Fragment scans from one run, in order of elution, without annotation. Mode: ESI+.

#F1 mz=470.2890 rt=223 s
Dominant (> 30 %): m/z 108.0173 / 135.0897 / 346.2640 / 399.2048 / 408.3001
Intermediate (5–30 %): m/z 93.0375 / 109.0706 / 137.0320 / 149.1081 / 173.0739 / 212.1461 / 224.1449 / 241.0985 / 250.1042 / 328.2570 / 364.2775 / 395.3211 / 409.3025

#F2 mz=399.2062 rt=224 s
Dominant (> 30 %): m/z 399.2063
Intermediate (5–30 %): m/z 337.1658 / 339.1824 / 340.1864 / 397.1905
Minor (≤ 5 %): m/z 145.0750 / 157.0771 / 159.0936 / 197.1125 / 243.1209 / 321.1700 / 338.1707 / 353.2000 / 379.1798

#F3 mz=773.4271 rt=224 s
Dominant (> 30 %): m/z 397.1909 / 399.2063
Intermediate (5–30 %): m/z 398.1945 / 400.2101 / 401.2188
Minor (≤ 5 %): m/z 337.1664

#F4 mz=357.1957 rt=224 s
Dominant (> 30 %): m/z 105.0389 / 119.0564 / 131.0582 / 135.0893 / 145.0755 / 155.0608 / 157.0763 / 159.0929 / 169.0785 / 171.0930 / 181.0791 / 183.0949 / 195.0959 / 197.1111 / 209.1129 / 251.1630 / 297.1715 / 357.1967

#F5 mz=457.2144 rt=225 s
Dominant (> 30 %): m/z 379.1800 / 397.1909 / 399.2058 / 439.2043 / 455.1987 / 457.2122
Intermediate (5–30 %): m/z 145.0747 / 159.0927 / 249.0962 / 327.1515 / 337.1641 / 339.1797 / 377.2028 / 380.1817 / 395.1743 / 398.1978 / 400.2126 / 440.2084

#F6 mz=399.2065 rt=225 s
Dominant (> 30 %): m/z 399.2061
Intermediate (5–30 %): m/z 339.1824 / 397.1912
Minor (≤ 5 %): m/z 105.0385 / 119.0563 / 133.0738 / 145.0748 / 159.0932 / 161.0728 / 243.1210 / 319.1552 / 321.1715 / 337.1658 / 340.1875 / 341.1628 / 341.1962 / 379.1786 / 381.1943

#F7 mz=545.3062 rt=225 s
Dominant (> 30 %): m/z 485.2834 / 545.3062
Intermediate (5–30 %): m/z 483.2675 / 486.2867 / 543.2906
Minor (≤ 5 %): m/z 484.2726 / 487.2905

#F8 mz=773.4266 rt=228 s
Dominant (> 30 %): m/z 397.1907 / 399.2059
Intermediate (5–30 %): m/z 379.1796 / 398.1942 / 400.2093 / 401.2217
Minor (≤ 5 %): m/z 319.1550

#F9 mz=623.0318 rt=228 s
Dominant (> 30 %): m/z 477.9846 / 540.0038 / 623.0324
Intermediate (5–30 %): m/z 289.9308 / 331.9437 / 351.9517 / 393.9617 / 413.9694 / 415.9644 / 455.9827 / 457.9796 / 475.9897 / 541.0060 / 558.0154
Minor (≤ 5 %): m/z 287.9358 / 291.9268

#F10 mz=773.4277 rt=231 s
Dominant (> 30 %): m/z 397.1907 / 399.2065
Intermediate (5–30 %): m/z 398.1942 / 400.2101 / 401.2186
Minor (≤ 5 %): m/z 337.1664 / 379.1797 / 381.1952

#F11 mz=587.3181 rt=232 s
Dominant (> 30 %): m/z 467.2719 / 527.2954 / 528.2986 / 587.3181
Intermediate (5–30 %): m/z 197.1118 / 373.1597 / 415.1721 / 457.1856 / 468.2758 / 529.3014 / 585.3018
Minor (≤ 5 %): m/z 281.1753 / 299.1868 / 355.1488 / 397.1616 / 525.2797

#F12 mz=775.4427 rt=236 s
Dominant (> 30 %): m/z 399.2065
Intermediate (5–30 %): m/z 397.1904 / 398.1940 / 400.2100 / 401.2185
Minor (≤ 5 %): m/z 381.1954

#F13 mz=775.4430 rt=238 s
Dominant (> 30 %): m/z 399.2066
Intermediate (5–30 %): m/z 381.1957 / 397.1904 / 400.2102 / 401.2188

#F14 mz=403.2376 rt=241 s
Dominant (> 30 %): m/z 343.2139 / 403.2375
Intermediate (5–30 %): m/z 119.0563 / 133.0739 / 147.0913 / 161.1089 / 175.1247 / 341.1974 / 344.2171 / 401.2211
Minor (≤ 5 %): m/z 107.0554 / 121.0723 / 131.0583 / 135.0894 / 145.0753 / 173.1098 / 238.1283 / 321.2315

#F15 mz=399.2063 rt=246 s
Dominant (> 30 %): m/z 339.1821 / 397.1903 / 399.2057
Intermediate (5–30 %): m/z 111.0502 / 145.0746 / 321.1708 / 337.1660 / 338.1688 / 340.1843 / 341.1971 / 381.1949
Minor (≤ 5 %): m/z 93.0371 / 105.0388 / 133.0740 / 139.0489 / 159.0935 / 197.1115 / 371.2104

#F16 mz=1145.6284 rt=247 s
Dominant (> 30 %): m/z 397.1918 / 398.1945
Intermediate (5–30 %): m/z 399.1975 / 581.2939 / 581.7959 / 582.2972

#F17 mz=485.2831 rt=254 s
Dominant (> 30 %): m/z 485.2831
Intermediate (5–30 %): m/z 104.0757
Minor (≤ 5 %): m/z 105.0785 / 132.0742 / 133.0763 / 135.0892 / 137.0328 / 147.0921 / 175.0528 / 178.0847 / 193.0656 / 411.2084 / 467.2682 / 483.2656

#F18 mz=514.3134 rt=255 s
Dominant (> 30 %): m/z 390.2898 / 450.3138 / 514.3140
Intermediate (5–30 %): m/z 379.2720 / 391.2946 / 434.3191 / 451.3167 / 454.2914
Minor (≤ 5 %): m/z 291.2514 / 293.1952 / 320.1508 / 455.2941

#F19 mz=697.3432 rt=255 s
Dominant (> 30 %): m/z 697.3425
Intermediate (5–30 %): m/z 339.1819 / 357.1458 / 397.1897 / 535.2853
Minor (≤ 5 %): m/z 276.1158 / 337.1663 / 347.0857 / 365.0963 / 379.2343 / 381.1956 / 383.1736 / 383.2088 / 385.1900 / 398.1949 / 421.1284 / 536.2890 / 695.3271

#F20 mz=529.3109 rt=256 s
Dominant (> 30 %): m/z 469.2881 / 529.3115
Intermediate (5–30 %): m/z 470.2919
Minor (≤ 5 %): m/z 137.0328 / 471.2945 / 485.2537

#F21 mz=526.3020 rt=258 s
Dominant (> 30 %): m/z 469.2882
Intermediate (5–30 %): m/z 137.0330 / 243.1165 / 252.1213 / 470.2916 / 485.2542 / 486.2574
Minor (≤ 5 %): m/z 466.2766

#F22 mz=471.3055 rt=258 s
Dominant (> 30 %): m/z 469.2877
Intermediate (5–30 %): m/z 137.0329 / 175.0525 / 177.0681 / 215.0877 / 333.2292
Minor (≤ 5 %): m/z 189.0696 / 194.1070 / 243.1214

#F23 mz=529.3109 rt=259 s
Dominant (> 30 %): m/z 469.2882 / 529.3106
Intermediate (5–30 %): m/z 470.2913
Minor (≤ 5 %): m/z 467.2701 / 471.2944 / 526.2839 / 527.2921

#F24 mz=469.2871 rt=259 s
Dominant (> 30 %): m/z 469.2874
Intermediate (5–30 %): m/z 137.0330 / 185.0846 / 194.1066 / 333.2296 / 467.2706
Minor (≤ 5 %): m/z 121.0725 / 135.0897 / 147.0896 / 156.0565 / 175.0506 / 177.0690 / 189.0679 / 215.0875 / 262.1769 / 270.2236 / 334.2305 / 466.2896

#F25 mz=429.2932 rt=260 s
Dominant (> 30 %): m/z 137.0326 / 369.1944 / 427.2383
Intermediate (5–30 %): m/z 95.0533 / 109.0701 / 121.0714 / 133.0735 / 135.0899 / 138.0357 / 147.0907 / 157.0766 / 159.0931 / 161.1089 / 175.0524 / 189.0690 / 201.0712 / 346.2601 / 371.2093

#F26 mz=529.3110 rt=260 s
Dominant (> 30 %): m/z 529.3107
Intermediate (5–30 %): m/z 469.2877 / 470.2908
Minor (≤ 5 %): m/z 467.2730 / 471.2948 / 511.3036 / 527.2944

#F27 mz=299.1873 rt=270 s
Dominant (> 30 %): m/z 105.0388 / 119.0568 / 131.0586 / 133.0736 / 143.0594 / 145.0749 / 155.0602 / 157.0767 / 159.0918 / 169.0780 / 171.0937 / 183.0952 / 185.1110 / 197.1115 / 211.1286 / 215.1236 / 253.1791 / 299.1865

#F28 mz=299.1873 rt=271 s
Dominant (> 30 %): m/z 105.0390 / 107.0549 / 119.0565 / 131.0580 / 133.0737 / 143.0592 / 145.0752 / 147.0908 / 155.0611 / 157.0766 / 159.0928 / 169.0776 / 171.0935 / 183.0948 / 197.1113 / 253.1789 / 281.1753 / 299.1873

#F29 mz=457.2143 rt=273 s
Dominant (> 30 %): m/z 337.1667 / 397.1912 / 457.2148
Intermediate (5–30 %): m/z 163.0521 / 175.0898 / 338.1695 / 398.1943 / 399.2038
Minor (≤ 5 %): m/z 117.0407 / 133.0741 / 157.0764 / 211.1297 / 353.1962

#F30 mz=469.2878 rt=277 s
Dominant (> 30 %): m/z 467.2709 / 469.2875
Intermediate (5–30 %): m/z 367.2148 / 395.2127 / 396.2157

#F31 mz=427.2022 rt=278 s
Dominant (> 30 %): m/z 367.1788 / 427.2022
Intermediate (5–30 %): m/z 368.1827 / 369.1950
Minor (≤ 5 %): m/z 137.0324 / 370.2010

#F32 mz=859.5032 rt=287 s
Dominant (> 30 %): m/z 859.5027
Intermediate (5–30 %): m/z 543.2917 / 544.2950
Minor (≤ 5 %): m/z 457.2144 / 467.2744 / 468.2747 / 483.2692 / 525.2790 / 527.2949 / 541.2776 / 545.2997 / 841.4880 / 857.4867

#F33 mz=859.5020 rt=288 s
Dominant (> 30 %): m/z 859.5026
Intermediate (5–30 %): m/z 467.2706 / 543.2910 / 544.2953
Minor (≤ 5 %): m/z 361.2282 / 456.3051 / 457.2118 / 468.2776 / 473.2488 / 483.2679 / 511.2839 / 525.2789 / 527.2968 / 545.3007 / 799.4769 / 841.4895 / 842.5002 / 857.4883

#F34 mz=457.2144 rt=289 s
Dominant (> 30 %): m/z 353.1624 / 413.1860 / 414.1897
Intermediate (5–30 %): m/z 354.1666 / 392.3074 / 397.1915 / 398.1960 / 415.1954 / 457.2163
Minor (≤ 5 %): m/z 399.2061

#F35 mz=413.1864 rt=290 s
Dominant (> 30 %): m/z 353.1625 / 413.1864
Intermediate (5–30 %): m/z 354.1662

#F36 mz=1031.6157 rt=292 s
Dominant (> 30 %): m/z 527.2961 / 528.2992
Intermediate (5–30 %): m/z 524.2870 / 524.7884 / 529.3016

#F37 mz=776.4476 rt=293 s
Dominant (> 30 %): m/z 347.1793 / 427.2025 / 464.2631 / 494.2751 / 524.2866 / 524.7884
Intermediate (5–30 %): m/z 242.1077 / 251.1140 / 272.1207 / 281.1266 / 348.1839 / 428.2061 / 455.2586 / 464.7657 / 494.7769 / 495.2783 / 525.2895 / 543.2624

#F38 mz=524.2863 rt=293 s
Dominant (> 30 %): m/z 467.2723
Intermediate (5–30 %): m/z 242.1078 / 347.1790 / 468.2757
Minor (≤ 5 %): m/z 233.1016

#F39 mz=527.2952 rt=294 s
Dominant (> 30 %): m/z 467.2723 / 527.2953
Intermediate (5–30 %): m/z 468.2755
Minor (≤ 5 %): m/z 469.2786

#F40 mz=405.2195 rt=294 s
Dominant (> 30 %): m/z 119.0564 / 131.0574 / 133.0735 / 145.0749 / 155.0612 / 157.0765 / 159.0928 / 169.0777 / 171.0930 / 183.0943 / 197.1115 / 211.1285 / 239.1256 / 239.1621 / 249.1470 / 267.1593 / 285.1711
Intermediate (5–30 %): m/z 143.0593

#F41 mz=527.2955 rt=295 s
Dominant (> 30 %): m/z 467.2724 / 527.2955
Intermediate (5–30 %): m/z 468.2759
Minor (≤ 5 %): m/z 469.2784

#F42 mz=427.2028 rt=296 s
Dominant (> 30 %): m/z 367.1787 / 427.2028
Intermediate (5–30 %): m/z 368.1821 / 369.1913
Minor (≤ 5 %): m/z 95.0533 / 133.0744 / 147.0916 / 157.0773 / 159.0919 / 211.1286

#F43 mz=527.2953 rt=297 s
Dominant (> 30 %): m/z 467.2722 / 527.2952
Intermediate (5–30 %): m/z 468.2751
Minor (≤ 5 %): m/z 525.2806

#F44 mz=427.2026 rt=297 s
Dominant (> 30 %): m/z 367.1780 / 427.2025
Intermediate (5–30 %): m/z 329.2241 / 368.1828
Minor (≤ 5 %): m/z 145.0753 / 159.0935 / 369.1915

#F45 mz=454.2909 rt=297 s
Dominant (> 30 %): m/z 390.2897 / 391.2937 / 454.2906
Intermediate (5–30 %): m/z 121.0339 / 152.0435 / 319.2484 / 374.2945
Minor (≤ 5 %): m/z 290.2436

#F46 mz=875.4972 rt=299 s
Dominant (> 30 %): m/z 875.4970
Intermediate (5–30 %): m/z 339.1824 / 503.2369 / 504.2402 / 527.2941 / 528.3032 / 541.2747 / 542.2809 / 559.2856 / 631.3248 / 632.3283 / 857.4870 / 858.4929
Minor (≤ 5 %): m/z 315.1080 / 340.1866 / 506.2849 / 560.2897 / 873.4830

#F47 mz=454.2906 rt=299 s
Dominant (> 30 %): m/z 390.2899 / 454.2892
Intermediate (5–30 %): m/z 109.0708 / 119.0556 / 133.0726 / 137.0310 / 152.0431 / 157.0749 / 159.0919 / 179.0483 / 242.1073 / 255.1154 / 319.2490 / 320.2540 / 374.2942 / 391.2920 / 392.3030 / 413.1861

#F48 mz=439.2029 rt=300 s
Dominant (> 30 %): m/z 379.1791 / 439.2019
Intermediate (5–30 %): m/z 157.0770 / 251.1629 / 319.1544 / 376.3103 / 377.2004 / 380.1826
Minor (≤ 5 %): m/z 119.0567 / 131.0578 / 133.0735 / 183.0956 / 209.1115 / 381.1891 / 437.2233

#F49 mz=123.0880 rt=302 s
Dominant (> 30 %): m/z 79.0192 / 81.0359
Intermediate (5–30 %): m/z 65.0024 / 77.0041 / 82.0394 / 84.9257 / 91.0214 / 92.0205 / 93.0363 / 94.0454 / 95.0173 / 95.0518 / 103.0202 / 105.0155 / 105.0391 / 106.0419 / 123.0860
Minor (≤ 5 %): m/z 106.0121

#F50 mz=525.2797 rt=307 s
Dominant (> 30 %): m/z 467.2719
Intermediate (5–30 %): m/z 465.2574 / 468.2755 / 525.2793

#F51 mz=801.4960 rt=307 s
Dominant (> 30 %): m/z 801.4959
Intermediate (5–30 %): m/z 415.3459 / 485.2841 / 799.4828
Minor (≤ 5 %): m/z 115.0569 / 327.2181 / 330.2885 / 339.1827 / 379.1788 / 379.3269 / 383.2115 / 397.3354 / 416.3506 / 439.2038 / 440.2061 / 486.2882 / 487.2883 / 783.4890

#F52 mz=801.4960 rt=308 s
Dominant (> 30 %): m/z 801.4957
Intermediate (5–30 %): m/z 415.3457 / 485.2841 / 486.2864
Minor (≤ 5 %): m/z 115.0573 / 330.2886 / 339.1821 / 379.3230 / 397.3339 / 416.3482 / 439.2037 / 487.2899 / 757.5095 / 799.4802

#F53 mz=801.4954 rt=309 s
Dominant (> 30 %): m/z 801.4959
Intermediate (5–30 %): m/z 485.2839 / 486.2878
Minor (≤ 5 %): m/z 115.0566 / 339.1813 / 379.1771 / 415.3475 / 439.2028 / 441.2173 / 487.2897 / 799.4801

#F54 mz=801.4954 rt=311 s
Dominant (> 30 %): m/z 801.4955
Intermediate (5–30 %): m/z 485.2840 / 486.2881 / 799.4802
Minor (≤ 5 %): m/z 327.2168 / 339.1834 / 379.1812 / 399.2071 / 439.2034 / 441.2195 / 467.2724 / 468.2779 / 483.2646 / 487.2906 / 783.4834 / 784.4884

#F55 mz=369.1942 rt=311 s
Dominant (> 30 %): m/z 369.1946
Minor (≤ 5 %): m/z 81.0355 / 95.0541 / 105.0378 / 131.0589 / 133.0728 / 143.0592 / 145.0720 / 147.0563 / 157.0772 / 159.0944 / 169.0795 / 171.0922 / 183.0940 / 213.1444 / 217.0804 / 253.1783 / 313.1979

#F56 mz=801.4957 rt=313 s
Dominant (> 30 %): m/z 485.2829 / 801.4956
Intermediate (5–30 %): m/z 486.2873 / 799.4811
Minor (≤ 5 %): m/z 327.2191 / 399.2053 / 439.2030 / 467.2731 / 468.2781 / 487.2897 / 783.4870 / 784.4885

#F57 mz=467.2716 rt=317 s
Dominant (> 30 %): m/z 467.2718
Intermediate (5–30 %): m/z 194.1066 / 319.2128
Minor (≤ 5 %): m/z 137.0334 / 195.1092 / 203.1211 / 262.1748 / 263.1791 / 320.2162 / 465.2585

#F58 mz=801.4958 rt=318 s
Dominant (> 30 %): m/z 801.4959
Intermediate (5–30 %): m/z 485.2836 / 486.2875
Minor (≤ 5 %): m/z 339.1819 / 487.2903 / 783.4837 / 799.4810

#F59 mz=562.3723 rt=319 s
Dominant (> 30 %): m/z 104.0759 / 562.3721
Intermediate (5–30 %): m/z 132.0741 / 178.0846
Minor (≤ 5 %): m/z 105.0788 / 133.0753 / 242.1087 / 251.1136 / 409.2235 / 482.3136 / 559.3181

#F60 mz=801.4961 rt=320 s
Dominant (> 30 %): m/z 801.4960
Intermediate (5–30 %): m/z 485.2840 / 486.2878
Minor (≤ 5 %): m/z 339.1817 / 487.2911 / 783.4858

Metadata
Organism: Sarcophyton glaucum
Instrument: maXis
Preparation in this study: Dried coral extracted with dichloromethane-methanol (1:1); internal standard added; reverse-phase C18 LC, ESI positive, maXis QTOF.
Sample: latitude and longitude as deposited: 7.27 N, 134.53 E; material: soft coral tissue, dried; genotype: clade F; method: C18 reverse phase, ESI positive, maXis; extract: dichloromethane-methanol (1:1)
Title: Sarcophyton coral samples from Palau
Keywords: coral
MassIVE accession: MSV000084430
